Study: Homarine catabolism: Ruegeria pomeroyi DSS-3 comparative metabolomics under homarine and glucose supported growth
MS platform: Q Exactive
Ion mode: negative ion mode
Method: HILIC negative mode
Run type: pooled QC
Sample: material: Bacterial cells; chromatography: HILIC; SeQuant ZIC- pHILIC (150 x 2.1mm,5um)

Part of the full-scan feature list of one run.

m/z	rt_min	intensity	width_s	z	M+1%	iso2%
96.9836	5.72	1.7e5	252	-	-	-
61.0031	5.72	9.8e4	11	-	-	-
133.0589	5.74	4.9e4	9	-	-	-
286.9120	5.74	4.1e4	11	-	-	-
82.9597	5.75	4.6e4	9	-	-	-
78.9177	5.75	4.5e4	38	-	-	-
61.0266	5.75	4.1e4	27	-	-	-
337.3309	5.75	4.0e4	18	-	-	-
129.0546	5.79	4.2e4	14	-	-	-
171.1018	5.79	4.0e4	15	-	-	-
117.0909	5.83	4.7e4	14	-	-	-
61.0165	5.89	1.9e5	9	-	-	-
108.9951	5.89	9.1e4	51	-	-	-
126.9040	5.91	4.0e4	10	-	-	-
61.0175	5.92	1.6e5	6	-	-	-
121.0508	5.94	2.1e5	7	-	-	-
98.0347	5.94	4.8e4	27	-	-	-
92.0323	5.94	4.4e4	13	-	-	-
114.9348	5.94	4.2e4	6	-	-	-
204.0886	5.96	5.2e4	9	-	-	-
127.0502	5.96	4.8e4	8	-	-	-
157.0114	5.97	3.8e4	36	-	-	-
336.8989	5.99	5.6e4	16	-	-	-
174.0776	6.00	6.3e4	25	-	-	-
150.0300	6.00	4.7e4	9	-	-	-
140.0455	6.00	3.8e4	5	-	-	-
281.2486	6.02	6.4e4	62	-	-	-
139.0613	6.02	4.5e4	6	-	-	-
135.0666	6.03	1.3e5	15	-	-	-
114.9349	6.03	5.3e4	15	-	-	-
191.0933	6.03	4.8e4	13	-	-	-
140.0615	6.05	5.6e4	25	-	-	-
95.0681	6.08	6.7e4	24	-	-	-
122.0348	6.10	1.5e5	17	-	-	-
61.0166	6.10	1.3e5	6	-	-	-
84.0191	6.10	5.2e4	19	-	-	-
72.9918	6.10	4.3e4	27	-	-	-
239.1049	6.10	4.1e4	11	-	-	-
139.0582	6.11	3.9e5	26	-	-	-
100.9449	6.11	1.6e5	9	-	-	-
238.1276	6.11	6.0e4	59	-	-	-
198.0779	6.13	1.1e5	20	-	-	-
165.0773	6.13	6.2e4	26	-	-	-
228.0885	6.13	4.0e4	8	-	-	-
117.0181	6.14	5.6e4	17	-	-	-
148.0619	6.14	5.4e4	22	-	-	-
117.0910	6.14	4.3e4	24	-	-	-
84.0442	6.14	4.2e4	15	-	-	-
128.0091	6.14	4.0e4	60	-	-	-
87.0188	6.14	3.7e4	43	-	-	-
213.0888	6.17	6.6e4	19	-	-	-
243.0621	6.19	1.2e5	22	-	-	-
188.0571	6.19	4.2e4	13	-	-	-
306.0580	6.22	6.3e4	20	-	-	-
61.0167	6.25	1.6e5	6	-	-	-
158.0715	6.25	4.1e4	13	-	-	-
111.0188	6.27	2.5e5	32	-	-	-
150.0663	6.27	2.1e5	19	-	-	-
142.0400	6.27	4.0e4	11	-	-	-
150.0299	6.27	3.8e4	12	-	-	-
121.0395	6.28	8.6e4	5	-	-	-
110.0429	6.28	7.5e4	16	-	-	-
138.0298	6.28	5.0e4	35	-	-	-
109.0508	6.28	4.7e4	21	-	-	-
243.0999	6.28	4.3e4	10	-	-	-
85.0395	6.28	3.7e4	7	-	-	-
96.0554	6.30	1.1e5	8	-	-	-
114.9350	6.30	4.8e4	17	-	-	-
115.0290	6.30	3.9e4	8	-	-	-
148.0619	6.31	5.5e4	13	-	-	-
191.0568	6.31	3.8e4	4	-	-	-
61.0262	6.33	4.8e4	10	-	-	-
119.0351	6.33	4.4e4	10	-	-	-
294.1796	6.33	4.2e4	11	-	-	-
99.0552	6.33	4.1e4	11	-	-	-
248.0798	6.35	4.7e4	38	-	-	-
286.9120	6.36	4.6e4	34	-	-	-
61.0166	6.38	2.2e5	8	-	-	-
84.0191	6.38	6.9e4	16	-	-	-
213.0886	6.38	5.8e4	10	-	-	-
87.0075	6.38	4.9e4	40	-	-	-
95.9826	6.38	4.0e4	9	-	-	-
104.0242	6.39	6.2e4	25	-	-	-
226.9325	6.39	4.9e4	40	-	-	-
108.0555	6.41	1.6e5	12	-	-	-
61.0175	6.41	1.5e5	12	-	-	-
69.0081	6.41	1.1e5	14	-	-	-
76.9868	6.41	7.9e4	17	-	-	-
61.0368	6.41	4.7e4	11	-	-	-
116.0341	6.41	4.2e4	7	-	-	-
78.9176	6.41	4.1e4	9	-	-	-
68.0130	6.43	3.9e5	8	-	-	-
65.9973	6.43	3.5e5	7	-	-	-
100.9449	6.43	1.7e5	50	-	-	-
108.0191	6.43	1.3e5	7	-	-	-
98.0348	6.43	8.4e4	9	-	-	-
94.0034	6.43	7.1e4	14	-	-	-
139.0503	6.43	6.1e4	12	-	-	-
94.0286	6.43	4.9e4	38	-	-	-
85.0395	6.43	4.2e4	5	-	-	-
146.0543	6.43	3.9e4	4	-	-	-
71.0126	6.47	4.6e4	9	-	-	-
293.8912	6.47	4.0e4	26	-	-	-
159.0766	6.51	9.0e4	41	-	-	-
61.0262	6.52	3.8e4	32	-	-	-
126.9039	6.54	4.0e4	7	-	-	-
117.0910	6.56	3.8e4	22	-	-	-
186.0779	6.57	3.9e5	4	-	-	-
124.0505	6.57	3.6e5	4	-	-	-
123.0552	6.57	3.6e5	4	-	-	-
189.0775	6.57	3.4e5	4	-	-	-
177.0774	6.57	3.4e5	4	-	-	-
110.0348	6.57	3.4e5	4	-	-	-
173.0824	6.57	3.4e5	4	-	-	-
172.0620	6.57	3.2e5	5	-	-	-
200.0937	6.57	3.2e5	5	-	-	-
90.0085	6.57	3.1e5	4	-	-	-
202.0729	6.57	3.1e5	3	-	-	-
138.0662	6.57	3.1e5	4	-	-	-
108.0555	6.57	3.0e5	4	-	-	-
149.0459	6.57	2.7e5	4	-	-	-
95.0238	6.57	2.7e5	4	-	-	-
133.0397	6.57	2.5e5	4	-	-	-
216.0886	6.57	2.5e5	6	-	-	-
161.0459	6.57	2.5e5	5	-	-	-
146.0714	6.57	2.3e5	6	-	-	-
97.0395	6.57	2.1e5	4	-	-	-
160.0507	6.57	2.1e5	3	-	-	-
121.0396	6.57	2.1e5	5	-	-	-
190.0728	6.57	2.1e5	4	-	-	-
198.0779	6.57	2.0e5	9	-	-	-
225.0891	6.57	1.9e5	4	-	-	-
184.0621	6.57	1.9e5	5	-	-	-
146.0350	6.57	1.9e5	6	-	-	-
93.0082	6.57	1.9e5	4	-	-	-
187.0618	6.57	1.9e5	5	-	-	-
160.0620	6.57	1.8e5	6	-	-	-
191.0933	6.57	1.8e5	6	-	-	-
134.0713	6.57	1.8e5	4	-	-	-
201.0775	6.57	1.8e5	4	-	-	-
174.0777	6.57	1.7e5	4	-	-	-
158.0463	6.57	1.7e5	5	-	-	-
161.0824	6.57	1.7e5	4	-	-	-
135.0554	6.57	1.7e5	4	-	-	-
173.0461	6.57	1.6e5	4	-	-	-
164.0821	6.57	1.6e5	4	-	-	-
116.0242	6.57	1.4e5	23	-	-	-
137.0346	6.57	1.3e5	4	-	-	-
89.0133	6.57	1.3e5	5	-	-	-
165.0772	6.57	1.3e5	5	-	-	-
185.0824	6.57	1.2e5	5	-	-	-
203.0934	6.57	1.2e5	6	-	-	-
210.0782	6.57	1.1e5	5	-	-	-
188.0572	6.57	1.1e5	6	-	-	-
158.0715	6.57	1.0e5	6	-	-	-
183.0670	6.57	9.7e4	7	-	-	-
112.0141	6.57	6.7e4	15	-	-	-
85.0395	6.57	4.8e4	15	-	-	-
256.0856	6.57	4.3e4	7	-	-	-
63.9910	6.59	3.9e4	14	-	-	-
61.0040	6.60	4.3e4	7	-	-	-
366.0352	6.67	3.7e4	26	-	-	-
162.0665	6.68	4.0e5	4	-	-	-
95.0238	6.68	3.8e5	4	-	-	-
177.0774	6.68	3.8e5	4	-	-	-
110.0348	6.68	3.7e5	7	-	-	-
138.0662	6.68	3.6e5	4	-	-	-
172.0620	6.68	3.3e5	4	-	-	-
108.0555	6.68	3.3e5	4	-	-	-
189.0774	6.68	3.1e5	4	-	-	-
90.0085	6.68	3.0e5	5	-	-	-
149.0459	6.68	2.9e5	6	-	-	-
146.0714	6.68	2.9e5	5	-	-	-
160.0619	6.68	2.8e5	7	-	-	-
121.0396	6.68	2.8e5	4	-	-	-
200.0936	6.68	2.8e5	5	-	-	-
134.0713	6.68	2.8e5	4	-	-	-
97.0395	6.68	2.7e5	4	-	-	-
216.0886	6.68	2.6e5	6	-	-	-
198.0780	6.68	2.5e5	4	-	-	-
160.0507	6.68	2.4e5	5	-	-	-
108.0191	6.68	2.4e5	4	-	-	-
119.0239	6.68	2.3e5	4	-	-	-
161.0460	6.68	2.3e5	4	-	-	-
174.0776	6.68	2.3e5	4	-	-	-
162.0777	6.68	2.3e5	4	-	-	-
161.0824	6.68	2.2e5	4	-	-	-
164.0457	6.68	2.2e5	4	-	-	-
225.0891	6.68	2.2e5	5	-	-	-
187.0619	6.68	2.1e5	5	-	-	-
135.0554	6.68	2.1e5	5	-	-	-
144.0557	6.68	2.1e5	6	-	-	-
173.0460	6.68	2.1e5	4	-	-	-
111.0552	6.68	2.0e5	5	-	-	-
201.0774	6.68	1.9e5	4	-	-	-
146.0350	6.68	1.9e5	6	-	-	-
96.0555	6.68	1.9e5	6	-	-	-
184.0621	6.68	1.9e5	6	-	-	-
190.0728	6.68	1.8e5	4	-	-	-
125.0345	6.68	1.8e5	8	-	-	-
116.0243	6.68	1.6e5	4	-	-	-
188.0930	6.68	1.6e5	4	-	-	-
151.0616	6.68	1.6e5	3	-	-	-
191.0931	6.68	1.5e5	4	-	-	-
93.0082	6.68	1.5e5	5	-	-	-
67.0289	6.68	1.5e5	5	-	-	-
152.0457	6.68	1.4e5	4	-	-	-
174.0665	6.68	1.3e5	6	-	-	-
94.0286	6.68	1.3e5	5	-	-	-
151.0504	6.68	1.3e5	5	-	-	-
150.0299	6.68	1.2e5	8	-	-	-
123.0664	6.68	1.2e5	7	-	-	-
104.0242	6.68	1.2e5	4	-	-	-
139.0502	6.68	1.2e5	4	-	-	-
84.0191	6.68	1.1e5	6	-	-	-
164.0820	6.68	1.1e5	6	-	-	-
113.0345	6.68	1.1e5	4	-	-	-
137.0457	6.68	1.0e5	6	-	-	-
127.0503	6.68	1.0e5	4	-	-	-
117.0188	6.68	1.0e5	5	-	-	-
138.0298	6.68	9.9e4	4	-	-	-
156.0558	6.68	9.6e4	3	-	-	-
140.0455	6.68	9.6e4	5	-	-	-
135.0302	6.68	9.5e4	31	-	-	-
123.0188	6.68	9.4e4	6	-	-	-
119.0603	6.68	8.8e4	7	-	-	-
94.0035	6.68	8.1e4	15	-	-	-
126.0298	6.68	7.8e4	5	-	-	-
110.0236	6.68	7.8e4	6	-	-	-
159.0296	6.68	7.8e4	5	-	-	-
98.0348	6.68	7.1e4	7	-	-	-
93.0446	6.68	5.5e4	9	-	-	-
95.0602	6.68	4.9e4	5	-	-	-
114.9349	6.70	4.6e4	8	-	-	-
272.8833	6.72	4.2e4	29	-	-	-
226.9307	6.75	4.2e4	8	-	-	-
281.2488	6.75	4.2e4	5	-	-	-
165.0186	6.77	8.1e4	93	-	-	-
194.9393	6.78	1.7e5	97	-	-	-
88.9868	6.78	5.0e4	30	-	-	-
370.8687	6.80	6.3e4	50	-	-	-
114.9346	6.80	4.7e4	11	-	-	-
248.0796	6.83	4.9e4	7	-	-	-
135.9700	6.83	4.2e4	27	-	-	-
122.9664	6.83	4.1e4	16	-	-	-
120.0192	6.86	4.2e4	25	-	-	-
118.0035	6.86	4.0e4	12	-	-	-
132.0193	6.86	3.7e4	22	-	-	-
61.0159	6.91	1.3e5	6	-	-	-
206.0465	6.91	3.7e4	10	-	-	-
107.0368	6.96	4.6e4	26	-	-	-
201.0774	6.96	4.5e4	9	-	-	-
311.9017	6.97	6.6e4	55	-	-	-
332.8840	6.97	4.8e4	28	-	-	-
312.8990	7.01	5.3e4	48	-	-	-
128.0091	7.02	4.3e4	20	-	-	-
354.8661	7.02	4.2e4	14	-	-	-
62.9841	7.02	3.9e4	18	-	-	-
213.0889	7.04	4.6e4	10	-	-	-
313.9310	7.05	1.7e5	39	-	-	-
61.0163	7.05	1.6e5	8	-	-	-
80.0105	7.05	6.6e4	46	-	-	-
164.0344	7.05	6.4e4	36	-	-	-
158.0715	7.07	4.9e4	14	-	-	-
84.9894	7.07	4.4e4	7	-	-	-
66.0085	7.08	1.4e5	8	-	-	-
114.0184	7.08	9.4e4	22	-	-	-
214.0813	7.08	9.4e4	25	-	-	-
185.0824	7.08	5.5e4	31	-	-	-
115.0138	7.08	4.2e4	20	-	-	-
226.9283	7.12	4.0e4	25	-	-	-
63.9913	7.13	3.7e4	20	-	-	-
200.0937	7.15	3.9e4	8	-	-	-
256.0860	7.16	8.6e4	34	-	-	-
234.9322	7.16	4.7e4	50	-	-	-
218.9630	7.18	6.5e4	26	-	-	-
100.9449	7.19	1.6e5	100	-	-	-
130.0863	7.19	1.1e5	17	-	-	-
149.0459	7.22	1.2e5	6	-	-	-
174.0775	7.22	5.7e4	20	-	-	-
123.0665	7.22	5.7e4	8	-	-	-
88.9868	7.22	4.7e4	34	-	-	-
98.0348	7.22	4.7e4	8	-	-	-
129.0294	7.22	3.7e4	19	-	-	-
118.0399	7.24	2.0e5	25	-	-	-
140.9851	7.24	1.8e5	40	-	-	-
84.9894	7.24	5.2e4	13	-	-	-
281.2485	7.24	3.9e4	23	-	-	-
152.0344	7.24	3.8e4	12	-	-	-
155.0089	7.25	8.8e4	19	-	-	-
169.0975	7.25	8.7e4	77	-	-	-
336.8986	7.25	5.0e4	28	-	-	-
129.0182	7.25	3.9e4	22	-	-	-
159.0289	7.27	1.5e5	17	-	-	-
302.0005	7.27	1.2e5	10	-	-	-
126.9039	7.27	4.2e4	13	-	-	-
300.9633	7.29	6.5e4	13	-	-	-
115.0389	7.29	6.2e4	56	-	-	-
378.9407	7.29	5.8e4	15	-	-	-
332.8840	7.29	5.6e4	8	-	-	-
379.9778	7.29	4.3e4	9	-	-	-
125.9937	7.29	3.9e4	7	-	-	-
128.9928	7.30	1.2e5	16	-	-	-
95.9829	7.30	1.1e5	8	-	-	-
108.9864	7.30	4.7e4	4	-	-	-
191.0931	7.30	4.3e4	16	-	-	-
66.0085	7.32	1.4e5	7	-	-	-
136.0393	7.32	9.3e4	12	-	-	-
61.0035	7.32	5.4e4	11	-	-	-
129.0012	7.32	4.2e4	11	-	-	-
124.9903	7.33	1.5e5	16	-	-	-
61.0164	7.33	1.3e5	6	-	-	-
96.9836	7.33	1.2e5	27	-	-	-
79.9561	7.33	5.9e4	13	-	-	-
210.0781	7.33	5.2e4	18	-	-	-
108.0385	7.33	5.2e4	15	-	-	-
200.0936	7.33	4.8e4	9	-	-	-
191.0567	7.33	3.9e4	8	-	-	-
135.0302	7.33	3.9e4	10	-	-	-
151.0616	7.35	3.4e5	14	-	-	-
105.9347	7.35	4.0e4	9	-	-	-
162.0413	7.36	2.2e5	12	-	-	-
325.0278	7.38	7.3e4	12	-	-	-
90.9699	7.39	3.8e4	16	-	-	-
146.0449	7.41	9.1e4	8	-	-	-
61.0359	7.41	8.7e4	8	-	-	-
123.9009	7.43	7.6e4	54	-	-	-
234.9213	7.44	8.2e4	15	-	-	-
115.0326	7.46	8.6e4	15	-	-	-
133.0396	7.46	6.7e4	14	-	-	-
184.0620	7.46	5.0e4	7	-	-	-
114.9351	7.46	4.9e4	7	-	-	-
132.0193	7.46	4.4e4	13	-	-	-
174.0775	7.46	4.2e4	6	-	-	-
109.0513	7.46	3.9e4	6	-	-	-
131.0833	7.47	2.4e5	15	-	-	-
95.9749	7.47	1.0e5	23	-	-	-
370.8686	7.47	6.9e4	15	-	-	-
187.0972	7.47	5.0e4	26	-	-	-
325.1846	7.47	3.9e4	11	-	-	-
173.9567	7.49	4.0e5	62	-	-	-
310.9021	7.49	2.9e5	78	1	25	17
155.9460	7.49	1.5e5	18	-	-	-
170.9961	7.49	9.7e4	17	-	-	-
156.9433	7.49	8.3e4	83	-	-	-
208.9341	7.49	7.1e4	17	-	-	-
226.9264	7.49	5.5e4	19	-	-	-
61.0258	7.49	4.5e4	21	-	-	-
238.1277	7.49	4.3e4	16	-	-	-
174.9539	7.50	2.5e5	56	-	-	-
61.0164	7.50	1.7e5	10	-	-	-
233.9239	7.50	1.0e5	8	-	-	-
292.8915	7.52	2.0e5	18	-	-	-
286.9121	7.52	5.8e4	14	-	-	-
134.9720	7.52	5.2e4	41	-	-	-
116.0342	7.54	4.2e4	57	-	-	-
98.0235	7.55	1.4e5	31	-	-	-
61.0362	7.57	8.6e4	6	-	-	-
174.9612	7.57	6.2e4	56	-	-	-
123.0552	7.60	1.9e5	10	-	-	-
76.9868	7.60	9.1e4	7	-	-	-
87.0188	7.60	4.0e4	12	-	-	-
61.0173	7.61	1.7e5	9	-	-	-
213.0885	7.63	6.1e4	7	-	-	-
146.0238	7.63	4.0e4	10	-	-	-
119.0239	7.63	3.9e4	5	-	-	-
178.9962	7.64	5.4e4	11	-	-	-
410.8365	7.66	1.3e5	10	-	-	-
408.8390	7.66	1.0e5	10	-	-	-
334.8563	7.66	7.7e4	6	-	-	-
123.0188	7.66	5.6e4	40	-	-	-
156.9956	7.67	4.9e4	57	-	-	-
314.8487	7.67	4.1e4	12	-	-	-
63.9994	7.69	6.5e4	50	-	-	-
100.9844	7.71	1.1e5	71	-	-	-
117.0909	7.71	4.1e4	57	-	-	-
200.0936	7.72	3.9e5	8	-	-	-
159.0668	7.72	3.9e5	12	-	-	-
186.0778	7.72	3.6e5	7	-	-	-
130.0400	7.72	3.6e5	16	-	-	-
160.0620	7.72	3.4e5	8	-	-	-
95.0238	7.72	3.2e5	7	-	-	-
202.0729	7.72	3.1e5	6	-	-	-
134.0713	7.72	3.0e5	7	-	-	-
124.0505	7.72	3.0e5	8	-	-	-
108.0191	7.72	3.0e5	6	-	-	-
162.0664	7.72	2.7e5	7	-	-	-
177.0774	7.72	2.6e5	5	-	-	-
225.0889	7.72	2.6e5	4	-	-	-
146.0714	7.72	2.5e5	8	-	-	-
173.0824	7.72	2.5e5	7	-	-	-
172.0620	7.72	2.4e5	5	-	-	-
149.0459	7.72	2.3e5	8	-	-	-
189.0774	7.72	2.3e5	7	-	-	-
108.0555	7.72	2.2e5	4	-	-	-
174.0777	7.72	1.7e5	6	-	-	-
198.0779	7.72	1.6e5	7	-	-	-
144.0557	7.72	1.6e5	20	-	-	-
97.0395	7.72	1.6e5	17	-	-	-
161.0459	7.72	1.6e5	6	-	-	-
